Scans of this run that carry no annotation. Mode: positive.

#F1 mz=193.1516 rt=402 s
115.0843 245
149.8656 508
152.9904 215
172.9585 117
174.8967 999

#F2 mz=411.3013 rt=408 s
203.1469 23
213.9595 32
214.9443 130
216.0262 66
218.9930 999
220.0267 65
232.9165 129
253.0229 29
305.1371 28
313.0219 48
325.0844 26
349.2048 27
351.1303 23
377.1467 23
388.3052 24
393.0848 156
394.1826 33
395.1153 41

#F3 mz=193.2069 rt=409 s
109.0514 103
133.0762 117
174.9278 999

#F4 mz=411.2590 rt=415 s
199.0746 136
216.8953 185
218.9960 846
224.9890 161
289.0228 135
297.1007 199
309.0668 251
323.1360 185
333.2367 132
347.1448 169
351.1499 159
361.2314 180
375.1773 385
383.1109 278
391.1873 230
392.1251 322
393.0849 999
394.0928 378

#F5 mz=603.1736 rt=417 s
192.9699 39
214.9829 41
216.9956 190
343.0633 63
364.9947 58
367.0388 48
391.0287 33
407.0415 82
408.9947 999
409.9923 202
411.0127 295
412.0297 72
413.0508 80
558.9795 133
559.9528 47
583.0050 26
583.9788 35
585.0767 30

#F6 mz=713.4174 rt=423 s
352.0495 71
356.0911 55
398.0884 178
399.0867 68
450.0973 152
451.1391 59
452.2494 55
477.1450 98
494.1408 999
495.1482 924
496.1589 270
651.1943 57
667.1036 91
669.1560 578
670.1139 127
685.1912 149
686.1992 78
695.1586 168

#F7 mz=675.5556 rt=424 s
221.0402 25
272.0586 30
300.0497 38
318.0917 430
319.0758 76
389.1290 83
473.1492 39
536.1174 999
537.1580 218
538.0596 28
629.2040 21
657.2122 22

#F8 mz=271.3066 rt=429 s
154.1367 50
184.9229 230
198.1779 438
208.9887 304
228.0059 572
252.0601 999

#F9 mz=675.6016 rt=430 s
221.0211 75
272.1188 45
299.9779 20
302.0863 20
318.0875 441
319.1302 66
372.0155 26
389.0878 90
390.0959 32
395.2626 21
457.0949 27
473.0771 57
518.2417 44
536.1146 999
537.1132 266
538.3030 23
629.0381 33
657.0955 46

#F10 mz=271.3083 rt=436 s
186.9589 163
195.9903 124
197.0294 542
204.9911 122
206.9903 259
208.8971 173
213.1761 458
214.9377 336
215.2206 213
225.0078 129
226.0736 999
231.8986 144
233.0846 127
242.9904 222
250.9281 149
251.1838 167
257.0667 156
268.9671 327

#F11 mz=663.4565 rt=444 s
288.0909 198
306.0764 488
358.0188 92
377.1041 118
495.2076 96
524.0950 999
525.1355 256
551.1859 173
570.1339 430
571.1903 110
607.2107 230
628.0281 81
630.9324 100
633.0457 77
644.0550 79
645.0538 106
645.9360 76
654.5856 97

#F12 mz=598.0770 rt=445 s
193.0071 999
193.9435 124
385.1607 64
401.1257 223
402.1366 357
403.1347 265
500.1312 52
536.0057 62
537.1012 76
557.1814 56
560.8689 49
565.0760 90
566.0225 54
579.0236 205
579.8243 56
580.0551 58
581.0751 214
589.7094 69

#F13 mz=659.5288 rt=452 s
256.1179 104
284.0997 34
302.1115 358
303.0981 73
358.0594 21
373.1453 70
376.1609 22
520.1310 999
521.1281 193
613.1730 41
631.1578 37
641.1913 30

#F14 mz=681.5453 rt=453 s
327.0981 32
352.1161 42
395.1198 41
398.1341 181
399.1594 53
451.1630 114
452.1754 23
477.1559 41
495.1306 999
496.1325 265
497.1175 48
542.1599 52
568.1930 22
637.1113 276
638.1525 94
639.0998 25
663.1429 66
664.2477 31

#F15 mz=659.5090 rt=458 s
256.0837 118
283.1508 21
284.0762 38
287.0955 36
302.0898 405
303.1067 107
373.1331 80
376.0777 61
473.1526 32
474.0726 31
475.1472 26
520.1539 999
521.1600 215
522.1553 24
613.1254 35
614.1241 40
631.1267 40
632.1973 26

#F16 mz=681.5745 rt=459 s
327.0414 32
352.0604 61
380.1283 28
398.1107 138
399.1576 39
451.1311 83
452.1933 21
477.1480 56
495.1443 999
496.1225 216
496.3388 28
497.1318 44
542.1495 37
636.1481 23
637.1429 274
638.0955 74
663.1595 54
664.1605 36

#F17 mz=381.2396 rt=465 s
249.1738 114
253.1469 102
279.1186 100
281.1412 106
295.0410 102
299.0852 118
307.1430 145
309.1989 104
321.1283 152
323.1069 105
333.0993 118
335.1418 200
345.1540 375
346.0893 103
361.1394 999
362.1298 558
363.1559 957
364.1010 180

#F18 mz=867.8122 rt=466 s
495.1976 309
672.1021 144
682.8971 158
683.9608 165
693.1595 153
711.2150 999
712.1617 469
715.1962 323
737.2584 153
765.1599 145
787.3975 160
804.0731 233
831.2841 175
835.7790 159
848.9257 189
849.3181 423
850.3304 291
854.2419 171

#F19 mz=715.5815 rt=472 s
327.1217 50
352.1511 63
398.0677 147
451.0933 53
477.0930 52
495.1451 999
496.1271 181
576.0988 47
635.1444 119
651.1841 295
652.2520 79
671.0850 222
672.0319 68
673.1052 81
679.1663 436
680.1539 128
697.1227 77
699.1689 33

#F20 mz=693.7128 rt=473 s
272.0863 44
300.0421 43
336.0719 230
337.0856 32
337.9962 59
376.1403 37
407.0840 30
473.1123 38
518.1338 129
520.0957 34
554.0989 999
555.0604 203
556.0575 194
611.1935 36
629.1298 105
630.1437 60
657.1431 47
675.8083 32

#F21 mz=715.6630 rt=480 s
327.0135 65
352.0887 89
398.1385 208
451.1527 96
495.1419 999
496.0890 239
522.1740 56
635.0953 105
651.1527 303
652.2000 118
671.1274 439
672.1439 112
673.1390 142
679.1854 426
680.1446 165
696.2014 66
697.1235 134
698.1979 70

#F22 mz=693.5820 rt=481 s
336.0511 198
336.9759 62
338.0616 46
518.1516 114
519.1656 49
554.0651 999
555.0937 294
555.9797 50
629.2036 103
630.1274 45
648.1951 48
651.0707 59
656.3023 47
657.1910 173
669.5840 77
674.1422 97
675.0316 92
676.1941 71

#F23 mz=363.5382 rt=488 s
239.0361 67
248.1559 60
249.0873 58
251.0363 61
261.1805 82
277.1404 58
279.1544 72
289.1811 131
303.1721 164
305.0187 72
307.1158 76
317.1812 231
318.9859 60
321.1613 97
327.1969 211
335.1797 153
345.1595 999
346.2579 180

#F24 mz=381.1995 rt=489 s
225.1194 76
235.1751 69
253.1461 122
271.0698 109
279.1477 75
281.1063 72
299.1247 315
303.1222 70
307.1059 82
317.1966 75
321.1363 68
335.1856 71
344.0345 131
345.1013 194
361.1772 248
362.2046 75
363.1475 999
364.1642 324

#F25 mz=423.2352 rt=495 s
179.1468 92
222.8283 104
223.0500 161
277.1289 375
295.0843 999
312.1780 144
339.1017 117
351.0082 830
352.0970 107
363.1947 160
369.1057 465
378.1467 91
378.8969 89
401.7094 98
403.1448 698
404.2463 337
405.1430 119
406.1771 142

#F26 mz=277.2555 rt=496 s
119.0845 146
121.1362 273
133.0662 209
135.1213 304
147.0427 204
149.1539 187
161.0786 292
171.0880 259
175.1566 202
177.1059 179
193.1112 233
207.1148 592
217.1671 596
221.0801 276
231.1800 363
241.1908 886
257.1880 343
259.2087 999

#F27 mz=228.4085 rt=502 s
108.9898 437
172.9279 999
186.9276 867
189.1470 466
197.1780 729
208.1212 358
209.0625 728

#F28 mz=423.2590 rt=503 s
194.0490 136
251.0108 150
277.1278 115
295.0745 117
313.1901 122
317.2319 151
336.0478 123
343.1075 110
352.1098 145
363.1680 240
366.0848 170
369.0995 109
376.1620 115
403.1679 418
404.1608 614
405.1793 686
406.2046 999
407.2805 249

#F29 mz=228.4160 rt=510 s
107.1154 82
127.0230 180
149.1779 100
150.9907 234
155.0528 156
156.9589 104
171.0218 434
177.1206 676
186.0526 121
191.0863 600
198.1322 250
198.8654 158
209.0946 999
211.0861 223
216.9912 311

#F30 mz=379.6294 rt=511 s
209.1016 63
211.0921 55
221.0545 56
277.0562 50
278.9155 122
295.0887 243
301.1150 54
305.0716 81
319.1088 79
323.1069 50
333.1462 129
343.1429 288
351.1104 71
357.0005 55
360.2076 140
361.1174 999
362.1397 241
363.1888 94

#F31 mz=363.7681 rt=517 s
147.0846 90
209.1051 103
211.1413 79
221.1057 81
251.0919 82
261.0984 143
279.0424 90
289.0947 534
290.1587 157
303.0812 132
305.2236 121
307.1319 430
317.1089 135
327.1133 155
335.2124 205
345.1655 999
346.1754 282
347.2124 269

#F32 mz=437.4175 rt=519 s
187.1339 27
243.0259 30
258.9786 52
295.1223 28
303.0646 999
304.0438 170
305.0498 35
355.0786 34
377.0500 34
402.2600 29
407.1306 57
408.1479 29
416.9461 59
417.2574 78
418.1676 97
419.1989 269
420.0974 65
421.0708 29

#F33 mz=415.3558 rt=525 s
119.0931 999
120.0895 126
121.0442 24
133.0347 194
200.8659 28
256.1157 29
276.0542 68
277.0744 131
279.0448 71
295.0377 292
295.9349 33
337.1342 36
379.1569 42
380.1105 28
396.2766 104
397.0875 227
398.0249 45
398.2668 37

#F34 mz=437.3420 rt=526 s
143.0832 235
159.9906 87
270.2093 119
303.0508 999
312.1894 140
351.1339 100
353.0884 175
375.1198 113
393.0986 156
401.0767 120
405.0994 107
406.1116 267
407.1304 116
417.2617 244
418.1884 333
419.1212 495
420.2033 228
421.2738 308

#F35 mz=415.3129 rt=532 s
119.0895 999
120.0531 75
127.0699 147
133.0864 194
193.0677 59
277.0491 130
294.8276 83
295.0625 199
351.2568 66
365.1897 133
369.2400 91
381.1693 71
383.3305 60
395.1837 95
396.2757 716
397.2025 448
398.2371 244
399.0405 83

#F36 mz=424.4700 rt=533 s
283.1272 101
339.1645 999
340.1728 299
341.0997 38
353.2408 23
405.1223 20
406.1575 28

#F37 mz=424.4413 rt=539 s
203.2096 70
255.0512 66
283.0497 140
328.1192 71
339.1542 999
340.2018 191
344.0835 100
361.2056 87
366.1870 77
367.1511 65
379.0601 64
381.2151 96
387.2057 80
393.1652 127
405.1902 488
406.2279 347
407.1523 431
408.2731 143

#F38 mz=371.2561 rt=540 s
177.0240 49
197.0733 32
265.0828 43
268.2479 999
269.2643 135
279.0468 67
293.0012 37
297.1027 53
306.9889 85
325.0252 46
327.0134 83
333.1992 44
334.2008 44
335.0502 73
351.1681 38
353.0976 132
354.0580 32
359.3975 34

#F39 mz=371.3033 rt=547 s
174.9841 114
268.2191 999
269.1351 155
271.2048 109
279.1650 153
297.0419 106
307.0691 267
325.0160 155
327.0196 158
333.2520 109
334.9565 121
335.1979 155
347.7355 143
351.2540 291
352.1610 101
353.1735 688
354.1641 123
354.9895 100

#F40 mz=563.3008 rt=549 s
296.0785 184
300.1665 289
335.2523 181
351.1071 282
473.0472 238
491.0215 179
517.0775 306
519.1890 999
520.1204 320
526.2294 288
527.1757 216
532.2045 677
543.8749 331
544.2485 427
544.7310 206
544.9972 303
545.1993 376
546.0284 262

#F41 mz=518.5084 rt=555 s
184.0399 313
328.0993 50
418.1137 55
456.9969 57
469.2796 57
471.0321 101
473.1997 74
474.1046 65
481.1422 60
486.2313 75
499.2003 275
499.5461 53
500.2437 999
500.4422 73
500.7393 54
501.2266 503
501.7104 55
502.1630 105

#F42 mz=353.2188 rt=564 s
121.1360 69
131.0735 41
135.1735 133
149.1264 85
159.0952 46
161.0354 55
163.1216 75
177.1703 44
179.1128 999
180.1235 139
243.1542 196
259.1876 51
261.1729 344
277.1497 770
278.1732 134
295.1938 40
333.1583 83
335.1878 204

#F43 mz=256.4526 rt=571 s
100.1141 31
135.1468 105
143.0850 73
149.1477 321
167.1157 76
171.0839 215
175.1767 38
178.1469 93
185.1152 122
194.7720 144
199.0214 149
210.9595 139
213.8633 44
219.2318 650
229.1158 127
237.1449 999
238.1967 165
239.1147 53

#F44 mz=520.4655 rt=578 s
184.0259 999
185.0341 44
502.2828 831
503.2197 215

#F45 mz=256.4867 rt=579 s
131.0218 342
135.0840 252
151.0530 372
162.9867 560
167.0845 464
182.0844 341
185.0848 271
195.0222 396
195.8596 348
198.0532 325
202.1477 811
213.0809 383
219.1784 404
227.0748 333
233.7856 399
237.1430 999
239.1238 527
252.8126 583

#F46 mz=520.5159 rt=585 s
177.0361 21
184.0195 999
185.0153 57
323.0644 28
422.1153 26
435.8669 21
446.8750 23
469.3030 25
475.9593 25
476.7122 21
479.1978 24
484.2213 25
501.1887 22
502.2646 920
503.0410 80
503.2405 148
504.1685 59
511.2720 25

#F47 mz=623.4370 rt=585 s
369.0937 386
423.0904 759
423.2257 206
424.1585 314
441.1520 329
477.2452 776
478.1232 220
495.1559 958
496.2391 300
551.1157 999
552.1275 294
552.3260 223
569.1516 915
570.1216 273
587.9930 198
604.2494 196
604.9415 197
606.1835 226

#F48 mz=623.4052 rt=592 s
307.9910 128
405.1570 138
408.2343 159
423.1485 345
477.2105 153
495.1606 396
525.2054 129
548.1973 127
551.1509 303
569.2054 433
576.0514 134
603.7479 132
604.1613 231
604.4634 151
605.2100 355
606.3310 177
616.0471 146
621.3079 999

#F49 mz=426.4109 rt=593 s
197.0518 99
206.0003 93
264.2400 245
265.1991 175
282.2245 102
300.1227 113
327.1643 200
344.1657 128
379.2410 125
381.2458 103
389.1545 185
395.1943 105
396.2616 999
397.2378 263
407.2532 656
408.2682 991
409.2157 725
410.2880 123

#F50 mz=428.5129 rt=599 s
203.1626 77
206.0985 234
208.0633 76
298.1268 73
300.1243 220
302.1390 94
314.1822 100
318.1629 153
321.1741 97
326.1992 136
339.1470 80
344.1743 215
346.1486 82
354.2028 197
372.1932 208
392.1954 126
410.2636 999
411.2590 391

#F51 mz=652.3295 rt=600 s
218.0687 186
236.0255 158
314.0629 26
315.9804 999
316.9958 102
335.1114 56
336.9596 29
353.0942 63
357.0201 27
534.1592 29
617.2345 33
632.9925 98
633.3448 99
633.7713 55
634.1906 981
635.1746 279
635.3569 42
636.3057 69

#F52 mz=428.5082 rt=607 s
283.1271 92
300.1345 65
302.1634 57
318.1531 73
326.1232 69
327.1841 143
328.1722 57
342.1923 999
343.1534 208
344.1791 76
354.1989 106
367.1801 65
368.2597 90
372.1772 72
391.2500 83
409.2069 231
410.2662 645
411.2830 172

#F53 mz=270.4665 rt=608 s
137.0531 317
152.0531 298
167.1764 153
181.0685 999
184.0837 195
187.0215 205
199.0218 508
208.9280 298
209.2450 300
210.1454 133
211.8029 267
213.1990 897
225.1469 221
239.8170 409
252.0322 503
252.9903 449
253.2248 157
258.1784 345

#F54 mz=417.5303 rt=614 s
315.0628 31
316.0971 314
318.0716 48
319.1499 46
329.0046 57
330.1112 59
344.0811 58
355.1246 26
356.0858 41
357.1538 88
385.1341 999
386.1378 178
387.1337 307
387.9824 45
388.2191 117
389.2224 110
399.2313 114
401.2110 26

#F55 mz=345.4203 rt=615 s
201.0388 98
209.0934 214
221.1118 162
233.0865 124
235.1389 218
239.0422 130
247.1245 140
251.0882 309
253.0890 372
265.0799 342
271.0686 121
285.0732 131
289.0913 247
303.1464 439
304.1260 106
317.1633 225
327.1632 999
328.1722 268

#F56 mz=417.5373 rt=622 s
244.0842 255
255.0517 263
289.9946 474
315.9949 398
317.9515 259
339.1422 335
345.1722 258
370.0708 312
372.1039 410
373.0829 999
385.1936 727
386.0909 478
387.2053 272
389.2062 302
398.1561 725
399.1060 861
400.1128 254
401.1216 566

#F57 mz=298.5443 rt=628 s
146.0531 138
165.0842 125
171.9595 187
181.0532 101
185.0530 148
192.9906 128
221.1468 118
224.0532 102
238.2095 145
241.1325 237
241.7729 111
242.9325 160
251.0142 430
257.0532 92
261.1341 144
271.1153 295
279.1750 999
286.1781 99

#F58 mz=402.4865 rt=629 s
131.0607 73
283.2601 999
284.2012 236
301.0703 74
302.1479 116
302.9972 63
341.2227 76
343.1245 91
347.0912 97
353.0844 54
358.0005 55
365.1771 258
366.2489 141
367.2439 81
383.1818 586
384.0936 207
385.1515 321
393.7720 52

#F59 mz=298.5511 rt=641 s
263.2092 999
270.2724 707
278.9858 49
279.2714 120
287.8981 342

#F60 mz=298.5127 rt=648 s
121.1461 89
183.1348 493
195.0221 46
197.1783 60
198.9890 43
239.0843 61
242.1468 94
243.2011 118
260.7098 126
261.1933 160
263.1476 120
264.0845 67
268.1782 67
274.8364 140
278.0528 55
279.2645 999
280.1316 86
282.3247 222

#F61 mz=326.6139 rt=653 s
157.0185 40
159.1783 28
162.8656 24
169.0214 39
186.2029 999
231.1281 23
241.0169 36
267.1156 27
270.1469 25
271.1995 42
273.1338 64
281.2078 59
283.0843 55
291.0770 24
296.3029 27
307.1431 99
309.1229 197
310.1889 37

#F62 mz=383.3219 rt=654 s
199.0843 36
215.1546 125
237.2138 45
238.0545 29
241.1305 54
269.1034 34
291.1393 59
309.1091 76
319.1963 54
329.2242 62
337.2021 58
339.2087 36
347.1893 281
348.2454 71
363.2057 41
364.1825 100
365.1886 999
366.1659 238

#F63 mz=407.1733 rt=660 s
211.1160 176
219.0618 999
269.1785 199
281.9592 235
333.1208 549
336.1728 207
352.1183 297
364.1469 184
365.9433 217
366.0881 183
371.1135 199
377.2475 253
384.3361 300
388.1870 197
389.2019 290
397.4905 194
398.1468 189
403.7870 225

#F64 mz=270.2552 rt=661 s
102.1260 250
125.0807 40
141.9844 26
158.1166 999
159.1357 30
185.0267 22
214.1679 135
225.1340 38
250.2038 24

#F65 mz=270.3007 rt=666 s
102.0673 411
109.0637 67
121.0840 72
125.0773 84
142.0119 167
143.1740 79
158.1104 999
159.0297 86
181.0033 60
198.9957 94
213.1466 78
214.1497 99
225.1288 108
226.1437 85
227.1382 71
250.1208 57
251.1845 96
253.1072 154

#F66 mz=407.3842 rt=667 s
239.0455 999
265.1421 142
269.9591 160
276.8346 157
309.1252 288
315.9298 212
324.0833 139
333.0186 215
345.0601 180
363.1866 174
370.2092 193
371.2050 187
376.2560 148
381.1582 139
388.2388 153
389.1930 621
390.1934 146
396.8985 151

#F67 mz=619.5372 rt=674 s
276.3342 529
339.2094 596
378.2106 551
392.3040 536
393.1783 443
402.0427 581
407.0618 507
425.3007 942
476.0930 730
523.7106 710
533.0669 567
572.3283 571
574.2618 680
575.3540 614
585.3397 898
599.9816 510
601.3934 999
602.2787 668

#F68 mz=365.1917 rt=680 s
145.1385 91
195.1114 92
211.0837 106
237.0843 100
253.0778 87
255.1043 88
265.1464 92
281.1376 218
291.1436 141
305.1342 121
307.1757 541
309.1084 179
319.2214 195
329.1677 156
337.1659 118
346.1538 126
347.1377 999
348.1558 244

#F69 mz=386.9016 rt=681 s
177.0554 61
187.0284 56
241.1352 89
253.1035 53
259.1158 60
267.1526 75
281.1487 63
295.1188 53
303.0428 78
318.1414 228
319.0770 61
323.2059 100
333.2239 75
351.1891 491
352.2263 60
367.2094 80
369.1937 999
370.2358 151

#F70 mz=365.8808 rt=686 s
203.1688 168
213.1225 109
215.1472 215
225.1333 135
229.1466 112
237.0849 116
253.1130 136
267.1395 136
275.0795 113
281.1297 137
289.1375 164
291.1241 110
293.1082 536
307.0734 296
331.2187 239
347.1761 356
348.1539 131
349.1706 999

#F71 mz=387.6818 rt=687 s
169.1271 77
183.0819 56
185.0441 59
222.9938 109
229.0531 48
233.2093 45
237.1012 93
251.1459 87
252.0141 165
257.1878 84
265.0554 303
265.1381 50
280.0683 999
351.2435 73
359.1468 49
369.1667 292
369.3606 93
370.1827 82

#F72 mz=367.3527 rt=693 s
171.1107 63
173.1541 56
199.0802 61
201.1682 84
237.1644 65
239.1054 146
241.1234 72
253.1012 57
265.1576 59
283.1640 60
293.1168 213
307.1344 351
308.1747 107
311.1931 56
321.1856 119
331.1834 263
349.1656 999
350.2491 203

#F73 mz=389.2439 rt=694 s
199.0704 21
237.0484 22
278.0525 27
280.0362 93
281.2436 21
323.3380 37
347.2053 25
351.2444 143
352.2293 40
353.1857 25
369.2080 999
369.9276 26
370.2299 372
371.2266 95

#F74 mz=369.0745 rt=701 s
159.0975 111
211.0651 100
215.1031 183
239.1169 225
241.1096 167
243.1123 147
253.1082 120
255.1432 87
257.1154 90
267.1299 165
269.1747 114
277.1190 94
281.1621 197
295.1817 207
323.2322 198
333.1591 295
351.2195 999
352.2039 206

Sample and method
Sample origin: Fungi
Mass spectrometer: amaZon X
Preparation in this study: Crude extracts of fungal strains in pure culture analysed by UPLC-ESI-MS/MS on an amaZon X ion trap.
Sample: method: UPLC-ESI-MS/MS, amaZon X; material: crude extract of pure fungal culture; setting: root endosphere isolate
Study: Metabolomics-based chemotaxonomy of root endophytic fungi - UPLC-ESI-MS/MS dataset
